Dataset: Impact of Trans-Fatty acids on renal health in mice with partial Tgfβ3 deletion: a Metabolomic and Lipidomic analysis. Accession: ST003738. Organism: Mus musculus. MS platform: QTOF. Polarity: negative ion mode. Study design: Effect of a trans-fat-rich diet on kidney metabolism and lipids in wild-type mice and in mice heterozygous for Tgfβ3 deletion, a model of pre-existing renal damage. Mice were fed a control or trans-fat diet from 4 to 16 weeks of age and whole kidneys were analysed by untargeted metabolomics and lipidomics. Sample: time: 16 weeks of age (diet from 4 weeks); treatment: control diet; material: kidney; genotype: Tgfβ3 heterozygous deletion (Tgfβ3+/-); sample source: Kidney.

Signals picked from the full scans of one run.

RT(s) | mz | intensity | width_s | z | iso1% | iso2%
135 | 766.415 | 2.3e3 | 14 | 1 | 41 | -
135 | 962.536 | 1.3e3 | 93 | - | - | -
136 | 710.389 | 1.7e3 | 14 | 1 | 39 | -
136 | 665.204 | 1.2e3 | 6 | - | - | -
137 | 622.253 | 4.0e3 | 8 | - | - | -
137 | 623.196 | 2.0e3 | 7 | - | - | -
137 | 644.233 | 1.1e3 | 16 | - | - | -
137 | 728.402 | 1.1e3 | 13 | - | - | -
138 | 624.203 | 5.2e3 | 7 | 1 | 39 | 19
138 | 669.201 | 3.7e3 | 8 | 1 | 42 | -
138 | 498.321 | 2.5e3 | 12 | - | - | -
138 | 614.249 | 2.1e3 | 9 | - | - | -
138 | 780.429 | 1.6e3 | 24 | 1 | 52 | -
138 | 655.225 | 1.5e3 | 8 | - | - | -
138 | 1049.560 | 1.2e3 | 4 | - | - | -
139 | 533.289 | 2.0e3 | 8 | - | - | -
139 | 1025.563 | 1.4e3 | 5 | 1 | 64 | -
139 | 782.441 | 1.3e3 | 39 | - | - | -
140 | 353.211 | 3.1e3 | 18 | 1 | 24 | -
140 | 196.038 | 1.9e3 | 8 | - | - | -
140 | 590.249 | 1.9e3 | 8 | - | - | -
140 | 631.224 | 1.3e3 | 17 | - | - | -
140 | 660.254 | 1.1e3 | 14 | - | - | -
140 | 592.324 | 1.1e3 | 6 | - | - | -
141 | 616.249 | 1.7e3 | 9 | - | - | -
141 | 662.367 | 1.6e3 | 45 | 1 | 40 | -
141 | 597.305 | 1.2e3 | 5 | - | - | -
142 | 694.393 | 4.7e3 | 18 | 1 | 36 | 28
142 | 668.375 | 1.8e3 | 20 | 1 | 48 | -
142 | 683.386 | 1.8e3 | 9 | - | - | -
142 | 750.418 | 1.6e3 | 49 | - | - | -
142 | 686.385 | 1.5e3 | 8 | - | - | -
142 | 295.228 | 1.2e3 | 6 | - | - | -
143 | 654.362 | 1.7e3 | 11 | - | - | -
143 | 722.394 | 1.4e3 | 10 | 1 | 55 | -
143 | 622.337 | 1.3e3 | 16 | - | - | -
144 | 700.392 | 1.5e3 | 45 | - | - | -
144 | 632.320 | 1.5e3 | 26 | - | - | -
144 | 520.385 | 1.2e3 | 5 | - | - | -
145 | 557.289 | 2.4e3 | 8 | 1 | 33 | -
